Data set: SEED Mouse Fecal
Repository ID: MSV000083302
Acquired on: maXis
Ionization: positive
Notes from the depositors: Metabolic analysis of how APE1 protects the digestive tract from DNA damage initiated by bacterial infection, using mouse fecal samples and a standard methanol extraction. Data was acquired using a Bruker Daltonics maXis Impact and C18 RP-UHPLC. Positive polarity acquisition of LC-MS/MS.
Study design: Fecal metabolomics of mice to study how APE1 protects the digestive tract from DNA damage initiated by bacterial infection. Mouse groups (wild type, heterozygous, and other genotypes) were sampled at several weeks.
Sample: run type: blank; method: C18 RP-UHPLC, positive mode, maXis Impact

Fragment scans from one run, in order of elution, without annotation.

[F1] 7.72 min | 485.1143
485.113/1000
483.261/52
353.158/51
301.063/70
277.138/56
255.119/48
225.060/49
223.097/80
211.099/56
209.076/79
209.029/49
203.147/49
193.083/63
181.085/118
177.087/84
163.072/76
123.042/95

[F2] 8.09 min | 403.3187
403.317/1000
401.303/59
261.138/47
255.116/77
197.079/48
169.085/51
123.042/115
97.065/64

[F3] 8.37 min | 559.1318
559.130/1000
557.423/17
557.263/31
501.393/21
357.063/47
355.070/37
329.156/29
311.145/21
255.120/28
237.110/25
226.948/22
225.049/18
223.092/25
223.057/21
195.101/25
181.085/49
137.058/20
123.040/47

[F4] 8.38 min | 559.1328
559.130/1000
557.419/29
357.074/32
354.084/22
311.147/26
309.171/32
283.114/40
267.117/38
237.112/22
197.081/65
195.099/61
193.083/57
184.889/35
181.085/23
179.066/27
165.051/24
137.054/27
123.040/48

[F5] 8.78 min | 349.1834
349.183/1000
347.256/57
347.217/47
213.022/46
179.067/56
123.042/76

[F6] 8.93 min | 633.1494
633.149/1000
631.488/53
631.361/21
391.254/21
329.161/41
313.158/25
294.870/36
255.122/26
251.129/23
237.109/25
226.949/42
211.093/27
209.078/22
197.076/34
195.098/37
181.083/52
137.056/34
123.042/109

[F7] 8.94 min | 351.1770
351.178/238
349.184/1000
295.151/78
293.128/50
291.157/83
291.118/51
237.109/118
235.131/89
223.091/62
221.117/148
193.080/51
179.065/82
123.042/129
121.062/74

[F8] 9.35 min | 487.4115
487.411/1000
485.396/146
485.285/24
484.260/26
295.151/24
283.114/21
269.137/22
255.120/30
230.242/24
221.114/47
209.077/36
197.078/52
195.097/27
184.889/31
179.065/24
158.965/36
137.058/56
123.043/78

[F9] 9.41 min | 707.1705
707.169/1000
705.481/28
387.199/24
357.072/20
336.932/30
329.162/19
295.151/24
223.094/22
200.952/43
197.078/44
195.098/33
193.081/25
184.889/26
181.083/42
179.066/29
153.051/32
137.056/24
123.041/65

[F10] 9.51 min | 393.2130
393.210/1000
391.312/58
391.210/132
335.186/52
333.171/48
265.108/68
237.110/59
235.130/66
223.096/54
221.114/63
209.079/114
193.081/61
191.066/49
184.887/61
181.082/66
163.073/73
123.040/102
90.976/60

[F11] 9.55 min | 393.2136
393.209/1000
391.207/126
335.182/89
333.203/60
323.145/52
279.119/51
277.177/69
237.108/67
235.092/54
223.097/61
209.074/56
207.064/50
205.084/50
193.084/94
184.891/49
181.084/60
163.072/71
123.042/89

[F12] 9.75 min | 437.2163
435.269/182
435.230/182
307.153/164
252.875/420
237.109/145
235.129/153
223.094/220
221.113/149
209.076/206
197.077/127
195.099/124
193.082/224
184.889/1000
181.084/185
177.088/178
137.057/149
123.040/559
121.062/141

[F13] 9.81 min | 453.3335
453.334/199
451.213/110
295.153/89
267.117/81
251.087/78
237.111/78
223.094/85
209.078/208
197.077/80
195.099/98
193.082/157
191.068/86
188.039/179
187.036/1000
184.890/166
137.057/147
123.041/254
121.063/99

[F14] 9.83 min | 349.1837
349.182/1000
347.264/18
347.178/44
347.144/17
293.136/28
291.153/23
291.122/23
289.139/21
279.119/13
237.112/23
235.130/14
235.089/19
209.079/38
193.086/15
181.079/16
179.105/14
123.043/18
121.061/13

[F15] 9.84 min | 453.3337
451.262/96
451.224/94
295.149/96
267.120/120
265.101/90
237.108/128
235.132/130
223.094/129
209.079/225
207.099/92
193.083/140
187.036/1000
184.889/165
181.081/130
179.065/92
177.088/109
137.055/152
123.041/204

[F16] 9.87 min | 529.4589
529.457/1000
527.446/170
267.120/26
253.104/23
226.949/40
223.093/27
211.092/26
209.077/42
200.951/26
197.078/58
195.098/37
193.084/39
181.085/32
179.067/26
158.964/39
137.058/33
123.041/93
90.977/26

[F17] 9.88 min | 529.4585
529.459/1000
527.442/143
526.289/25
255.122/42
253.104/33
226.948/42
223.093/26
221.114/30
211.093/36
200.951/37
197.078/44
195.097/35
181.082/44
179.067/32
158.964/75
137.056/37
123.041/124
90.977/61

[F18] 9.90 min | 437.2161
435.272/251
435.200/377
307.146/188
252.878/260
251.121/243
251.090/198
237.107/191
233.117/159
209.077/158
207.098/184
205.083/159
197.078/245
193.083/478
185.890/163
184.889/1000
137.058/302
123.041/480
121.061/163

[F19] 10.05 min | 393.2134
393.209/1000
391.279/63
391.207/124
335.186/52
333.165/51
331.265/30
279.152/29
277.140/55
263.164/29
251.127/32
237.113/49
235.098/39
221.116/63
209.078/34
193.084/81
181.084/57
179.066/54
123.042/53

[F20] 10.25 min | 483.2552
481.260/1000
351.178/210
295.153/193
293.168/203
279.121/191
255.121/212
237.110/272
235.127/248
223.095/312
221.115/205
209.077/293
197.077/190
193.085/254
181.082/368
179.066/243
177.088/192
137.059/252
123.041/571

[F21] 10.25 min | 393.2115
393.209/1000
391.283/41
391.243/91
391.200/76
335.224/50
335.180/69
307.149/45
263.123/43
251.127/34
237.111/38
221.114/47
209.076/53
205.083/43
195.098/41
193.083/64
181.082/38
163.072/43
123.040/51

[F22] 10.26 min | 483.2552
483.256/190
481.260/1000
351.179/230
295.150/221
277.140/160
267.120/218
265.102/161
251.122/160
237.110/299
209.079/219
197.077/188
195.098/237
193.083/180
181.083/312
179.067/232
137.057/200
123.041/519
121.063/207

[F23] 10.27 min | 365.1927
365.191/234
363.249/101
363.212/122
363.180/211
291.157/100
251.126/148
237.109/257
226.950/246
223.094/284
221.116/97
209.078/145
193.083/230
191.067/106
181.082/97
177.087/113
158.964/464
123.041/284
90.977/1000

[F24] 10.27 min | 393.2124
393.209/1000
391.201/102
335.218/47
335.186/82
333.201/86
307.148/42
265.106/53
263.165/45
223.093/47
221.115/45
209.076/50
207.097/46
205.082/41
193.083/47
181.083/75
163.071/53
123.041/70
90.976/60

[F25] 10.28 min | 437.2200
435.233/519
435.202/435
349.200/321
293.139/301
267.119/355
251.125/343
251.087/343
237.108/538
235.129/306
221.114/435
209.079/383
193.084/625
184.889/693
177.088/339
163.073/310
137.058/401
123.040/1000
121.062/432

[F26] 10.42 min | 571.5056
571.505/1000
569.492/164
569.309/76
329.156/45
325.158/47
267.119/44
253.101/40
251.123/38
237.109/101
223.092/39
209.078/52
200.951/39
197.078/54
195.097/44
181.082/109
137.057/65
123.042/102
121.062/39

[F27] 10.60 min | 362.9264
361.271/235
361.240/141
361.198/90
361.150/127
307.150/105
305.206/103
305.137/115
275.165/77
251.086/132
235.126/73
226.950/187
221.080/91
193.081/177
191.067/103
158.963/490
123.041/75
121.063/74
90.977/1000

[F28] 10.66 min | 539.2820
539.285/304
537.255/264
311.296/444
295.153/353
283.260/218
267.118/226
256.263/566
237.108/403
235.130/350
209.078/234
200.951/1000
197.076/233
195.100/312
193.082/224
181.083/471
179.103/218
177.087/231
123.041/729

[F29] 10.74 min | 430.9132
429.313/123
429.253/74
375.252/85
347.181/76
281.136/70
255.114/78
226.950/433
223.096/105
209.077/198
198.082/80
197.075/105
193.086/69
183.060/77
181.084/86
158.964/1000
137.058/121
123.040/155
90.977/412

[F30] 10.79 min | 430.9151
429.309/131
375.211/64
297.129/68
295.116/91
267.117/96
255.122/72
237.111/75
226.951/361
223.094/78
221.114/60
209.080/140
197.078/75
183.062/64
181.082/111
159.967/84
158.963/1000
123.043/242
90.977/517

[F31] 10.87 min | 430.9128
429.315/166
429.254/130
429.208/92
295.116/83
255.119/146
237.110/92
226.950/270
209.079/90
197.079/155
193.084/105
181.083/101
179.070/87
165.050/92
158.963/1000
137.056/188
125.019/96
123.041/272
90.976/507

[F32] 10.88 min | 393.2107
393.209/1000
391.326/50
391.285/44
391.244/104
391.202/83
390.303/38
335.182/101
333.195/40
279.155/68
277.143/50
223.092/65
221.116/38
209.079/86
205.086/49
195.098/39
193.084/68
125.019/37
123.041/60

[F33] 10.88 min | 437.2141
435.225/459
307.150/316
267.120/244
251.124/309
237.110/382
235.130/215
233.113/220
223.095/275
209.078/235
197.077/297
195.097/304
193.082/353
181.084/341
179.066/226
165.054/283
163.072/231
123.043/1000
121.062/244

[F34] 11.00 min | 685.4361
685.436/1000
123.041/6

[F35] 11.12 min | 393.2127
393.208/1000
391.241/103
391.201/121
335.182/60
333.193/52
333.164/86
323.143/53
277.140/50
265.104/44
251.125/60
237.111/53
223.094/111
209.075/101
195.101/48
193.083/94
191.026/46
183.061/50
123.040/62

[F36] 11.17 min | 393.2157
391.245/1000
391.186/513
335.180/396
333.278/341
333.203/485
323.146/353
253.140/301
249.112/396
235.128/366
223.094/524
221.113/457
209.079/512
205.082/434
195.098/336
193.083/431
191.028/397
181.085/318
123.041/659

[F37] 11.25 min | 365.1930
365.195/243
363.213/168
363.181/262
307.151/236
305.209/157
305.140/201
293.133/150
237.109/211
226.953/186
221.115/140
209.078/257
193.085/224
183.062/123
179.067/341
158.964/594
123.041/260
121.061/174
90.977/1000

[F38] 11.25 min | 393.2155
393.210/1000
391.245/154
391.207/149
391.173/77
335.182/72
333.204/57
333.167/55
319.185/50
251.122/58
237.108/60
235.132/52
223.092/69
209.079/114
207.101/67
193.085/65
191.025/55
179.104/63
179.067/54

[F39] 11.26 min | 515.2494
513.268/346
283.263/417
267.119/218
256.263/451
255.121/387
253.142/247
237.109/333
209.078/387
197.078/481
195.098/401
193.084/310
183.062/263
181.084/579
179.069/218
177.090/265
137.057/564
123.041/1000
121.063/212

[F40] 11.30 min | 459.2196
457.336/189
457.238/210
393.209/149
269.139/158
255.118/544
253.142/168
251.123/135
237.106/165
209.078/192
197.077/412
195.098/251
193.082/370
183.062/281
181.083/468
179.067/267
165.051/145
137.057/447
123.041/1000

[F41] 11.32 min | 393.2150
393.209/1000
391.279/58
391.242/98
391.204/127
391.169/49
335.181/88
333.167/55
277.137/50
267.120/48
251.125/61
249.107/67
235.128/50
209.079/90
193.083/99
181.083/61
163.072/83
123.042/43
121.061/42

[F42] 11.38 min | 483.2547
483.255/256
481.258/573
351.179/162
293.136/178
277.141/238
237.109/469
235.132/251
223.094/269
221.114/187
209.079/282
197.076/189
195.100/197
193.082/362
181.083/444
179.067/201
177.087/183
137.056/243
123.042/1000

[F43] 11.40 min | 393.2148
393.209/1000
391.318/57
391.246/239
391.204/94
335.179/53
335.150/63
333.202/63
265.107/53
223.094/77
221.111/76
209.078/190
207.099/68
205.083/63
193.085/56
191.066/64
181.082/67
123.040/158
121.062/85

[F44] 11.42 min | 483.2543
483.258/242
481.260/1000
351.178/231
295.150/259
277.142/265
255.118/246
253.103/228
237.107/698
223.093/242
221.116/392
209.076/323
197.079/240
193.084/381
181.082/545
179.067/278
177.088/254
137.057/361
123.040/765

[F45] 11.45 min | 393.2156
391.242/1000
391.205/823
335.186/480
333.171/652
319.184/300
249.108/594
237.107/464
223.094/460
209.078/503
193.082/635
181.083/350
179.067/451
177.090/263
163.073/559
153.051/274
125.019/369
123.042/792
90.977/307

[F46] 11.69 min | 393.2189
391.310/451
391.248/998
391.209/1000
335.221/379
333.207/445
333.164/471
323.145/427
249.110/374
237.109/601
235.130/456
223.094/978
221.113/628
209.078/789
193.083/485
181.082/467
179.067/425
163.073/745
123.044/390

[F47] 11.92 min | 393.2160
391.242/1000
391.211/901
335.180/539
333.200/749
333.164/482
305.208/328
277.138/572
263.158/461
251.124/444
223.092/623
221.115/364
209.077/833
205.085/442
193.083/596
191.069/328
179.066/335
123.043/581
90.976/375

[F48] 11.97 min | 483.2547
483.256/254
481.261/1000
295.150/355
277.141/223
255.117/298
251.124/236
237.111/480
221.115/220
209.077/242
197.078/208
195.099/363
183.062/214
181.084/451
177.088/282
163.071/229
137.057/244
123.041/933
121.063/213

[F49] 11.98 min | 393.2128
393.210/1000
391.320/34
391.283/30
391.245/117
391.199/67
335.184/52
333.204/37
279.119/25
265.102/34
223.094/41
221.114/36
209.077/52
193.081/46
181.084/42
179.102/30
177.089/30
137.058/28
123.041/38

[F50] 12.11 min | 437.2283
435.220/797
377.230/366
307.152/431
265.102/317
251.124/329
237.109/645
235.128/354
223.093/326
221.114/294
211.093/297
209.076/510
197.077/291
193.084/836
181.083/348
177.088/408
137.057/461
123.041/1000
121.060/388
